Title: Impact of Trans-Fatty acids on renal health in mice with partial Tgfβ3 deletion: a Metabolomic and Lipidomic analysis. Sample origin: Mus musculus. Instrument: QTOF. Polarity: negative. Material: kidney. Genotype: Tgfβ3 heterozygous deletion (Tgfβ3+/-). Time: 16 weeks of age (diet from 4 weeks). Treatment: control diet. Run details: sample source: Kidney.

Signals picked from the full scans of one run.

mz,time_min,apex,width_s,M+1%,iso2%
482.166,5.00,2.4e3,10,31,60
535.302,5.00,1.7e3,11,-,-
149.908,5.00,1.6e3,246,-,-
580.226,5.00,1.4e3,13,48,-
299.260,5.00,1.1e3,10,-,-
146.957,5.00,1.1e3,10,-,-
441.204,5.01,1.1e3,9,-,-
848.525,5.03,9.4e2,61,-,-
120.939,5.10,9.2e2,201,-,-
352.855,5.11,1.4e3,16,-,-
292.983,5.11,9.0e2,102,-,-
656.394,5.15,1.9e3,15,45,-
646.409,5.15,1.1e3,13,-,-
501.344,5.16,1.0e3,11,-,-
331.264,5.20,1.1e3,9,-,-
152.900,5.21,8.9e2,29,-,-
152.900,5.25,9.9e2,30,-,-
786.491,5.28,1.3e3,85,-,-
225.006,5.30,1.1e3,53,-,-
256.011,5.36,1.0e3,83,-,-
152.995,5.36,9.6e2,26,-,-
248.964,5.38,1.2e3,93,-,-
148.901,5.38,1.2e3,271,-,-
652.102,5.43,9.7e2,350,-,-
262.915,5.43,9.1e2,11,-,-
176.979,5.43,9.0e2,189,-,-
180.917,5.45,1.3e3,76,-,-
146.958,5.48,1.2e3,10,-,-
325.275,5.50,1.6e3,9,-,-
256.954,5.51,1.8e3,161,-,-
651.104,5.55,1.4e3,328,-,-
577.085,5.56,1.5e3,262,-,-
176.955,5.56,9.0e2,30,-,-
533.292,5.61,3.2e3,13,37,-
784.476,5.61,1.3e3,28,49,-
550.282,5.65,9.5e2,12,-,-
503.066,5.66,1.4e3,71,-,-
681.059,5.68,1.8e3,381,-,-
523.989,5.70,9.9e2,68,46,-
221.969,5.70,9.0e2,12,-,-
151.923,5.71,1.5e3,61,-,-
262.859,5.71,8.9e2,143,-,-
875.544,5.75,9.1e2,68,-,-
58.959,5.78,2.1e3,58,-,-
680.059,5.80,2.9e3,417,-,-
225.917,5.80,1.1e3,292,-,-
872.528,5.81,2.1e3,38,-,-
828.502,5.81,1.6e3,113,-,-
876.552,5.83,1.1e3,153,-,-
596.393,5.88,1.0e3,30,-,-
281.966,5.88,9.3e2,17,-,-
311.962,5.88,9.0e2,38,-,-
830.517,5.91,1.7e3,64,59,-
862.542,5.91,1.1e3,24,-,-
873.532,5.91,1.1e3,38,-,-
329.958,5.91,1.0e3,37,-,-
866.575,5.93,1.5e3,46,-,-
256.934,5.93,1.2e3,48,-,-
331.027,5.93,9.4e2,41,-,-
352.860,5.95,1.3e3,68,-,-
97.932,5.95,9.0e2,64,-,-
874.540,5.96,1.7e3,77,-,-
670.409,5.96,9.9e2,50,-,-
252.997,5.98,3.4e3,71,-,-
430.047,6.00,9.4e2,68,-,-
460.003,6.01,1.6e3,71,-,-
151.894,6.01,9.1e2,72,-,-
243.889,6.03,1.1e3,178,-,-
533.023,6.05,1.8e3,265,-,-
281.969,6.06,1.0e3,23,-,-
176.955,6.06,8.9e2,15,-,-
477.068,6.08,1.1e3,111,-,-
810.494,6.11,1.6e3,69,-,-
170.871,6.11,9.3e2,105,-,-
598.008,6.13,1.2e3,65,-,-
185.884,6.15,1.4e3,59,-,-
327.185,6.15,1.2e3,263,-,-
225.006,6.16,9.5e2,12,-,-
898.543,6.18,1.6e3,124,-,-
684.425,6.18,1.2e3,14,-,-
842.517,6.21,1.5e3,68,-,-
196.970,6.23,1.3e3,22,-,-
413.222,6.25,2.6e3,12,-,-
538.191,6.25,1.0e3,14,-,-
351.252,6.26,2.6e3,13,23,-
383.190,6.26,2.3e3,9,-,-
450.185,6.26,1.7e3,11,-,-
464.163,6.26,1.7e3,11,-,-
239.905,6.26,1.6e3,363,-,-
470.198,6.26,1.5e3,13,-,-
419.166,6.26,1.3e3,13,-,-
446.196,6.26,1.1e3,15,-,-
712.456,6.26,1.1e3,9,-,-
417.243,6.28,3.2e3,13,24,-
412.192,6.28,2.6e3,10,-,-
393.241,6.28,2.3e3,12,-,-
479.320,6.28,2.1e3,11,35,-
622.248,6.28,1.8e3,14,54,-
385.200,6.28,1.2e3,11,-,-
384.195,6.28,1.1e3,10,-,-
405.261,6.28,1.0e3,7,-,-
391.244,6.28,9.7e2,13,-,-
528.200,6.28,9.5e2,9,-,-
429.194,6.30,2.7e3,14,33,36
431.260,6.30,2.2e3,13,28,-
509.237,6.30,1.6e3,10,-,-
488.244,6.30,1.5e3,9,-,-
901.561,6.30,9.8e2,146,-,-
397.235,6.30,9.3e2,14,-,-
483.238,6.31,9.4e2,15,-,-
465.261,6.33,8.9e2,9,-,-
352.855,6.35,1.2e3,6,-,-
625.105,6.35,1.0e3,105,-,-
283.008,6.38,8.9e2,21,-,-
730.466,6.43,9.6e2,15,-,-
217.861,6.45,1.1e3,47,-,-
768.482,6.48,9.9e2,27,60,-
180.900,6.53,1.4e3,166,-,-
151.897,6.55,1.2e3,40,-,-
256.934,6.56,1.1e3,26,-,-
206.988,6.58,2.9e3,8,-,-
818.516,6.58,1.4e3,50,56,-
363.928,6.61,9.2e2,14,-,-
828.517,6.63,1.0e3,14,-,-
327.034,6.65,9.5e2,23,-,-
293.987,6.66,2.1e3,31,-,-
596.010,6.68,1.5e3,102,-,-
914.573,6.68,1.1e3,85,-,-
146.957,6.71,1.3e3,15,-,-
225.005,6.75,1.2e3,92,-,-
262.914,6.75,9.0e2,22,-,-
270.971,6.76,3.2e3,297,-,-
931.519,6.76,1.4e3,31,56,-
309.280,6.78,2.0e3,8,-,-
933.533,6.80,1.1e3,41,71,-
144.897,6.81,1.1e3,21,-,-
184.877,6.81,9.1e2,134,-,-
224.965,6.83,3.7e3,300,-,-
320.887,6.83,1.6e3,140,-,-
166.866,6.83,1.5e3,56,-,-
253.920,6.88,2.1e3,108,-,-
890.572,6.90,1.1e3,70,-,-
210.950,6.91,2.5e3,227,-,-
829.540,6.93,1.1e3,70,-,-
352.859,6.95,1.5e3,48,-,-
756.481,6.95,1.4e3,31,54,-
201.896,6.96,9.6e2,85,-,-
191.953,6.98,1.7e3,219,-,-
672.027,6.98,1.2e3,263,-,-
118.940,7.01,9.1e2,116,-,-
872.529,7.06,1.4e3,27,59,-
329.958,7.08,1.1e3,148,-,-
832.534,7.13,3.4e3,36,54,-
758.496,7.13,9.1e2,28,-,-
834.548,7.15,3.0e3,31,43,-
236.951,7.15,9.5e2,96,-,-
281.970,7.15,8.9e2,15,-,-
370.003,7.18,1.8e3,156,32,-
289.908,7.26,8.9e2,63,-,-
725.122,7.28,1.6e3,193,-,-
844.525,7.28,1.2e3,143,-,-
352.860,7.31,1.0e3,5,-,-
176.952,7.31,9.0e2,16,-,-
255.942,7.33,1.1e3,113,-,-
218.870,7.35,8.9e2,18,-,-
815.526,7.40,1.7e3,53,-,-
146.959,7.40,1.3e3,6,-,-
916.586,7.40,9.3e2,41,-,-
248.081,7.40,9.1e2,42,-,-
670.029,7.41,1.5e3,293,-,-
449.972,7.43,1.7e3,145,-,-
810.499,7.43,1.2e3,37,-,-
221.975,7.45,8.9e2,17,-,-
248.963,7.48,1.4e3,130,-,-
221.947,7.50,1.8e3,227,-,-
814.522,7.51,2.8e3,72,-,-
352.860,7.51,1.4e3,14,-,-
712.456,7.55,9.3e2,17,-,-
772.510,7.56,1.3e3,33,-,-
902.575,7.60,1.4e3,80,49,-
459.004,7.61,2.6e3,150,-,-
282.011,7.61,1.4e3,101,-,-
894.606,7.61,9.0e2,52,-,-
233.861,7.65,9.8e2,263,-,-
877.510,7.68,9.8e2,19,71,-
896.530,7.70,1.3e3,30,63,-
901.567,7.70,1.1e3,24,-,-
196.919,7.71,9.0e2,212,-,-
756.482,7.73,2.5e3,17,41,-
180.918,7.73,1.3e3,127,-,-
800.508,7.73,8.9e2,61,67,-
194.923,7.75,1.3e3,368,-,-
900.568,7.76,2.0e3,61,-,-
221.950,7.76,1.4e3,7,-,-
281.968,7.76,9.3e2,30,-,-
376.951,7.78,1.2e3,145,-,-
262.859,7.80,8.9e2,43,-,-
770.498,7.83,2.3e3,26,-,-
882.549,7.83,2.2e3,115,-,-
356.030,7.85,2.7e3,149,-,-
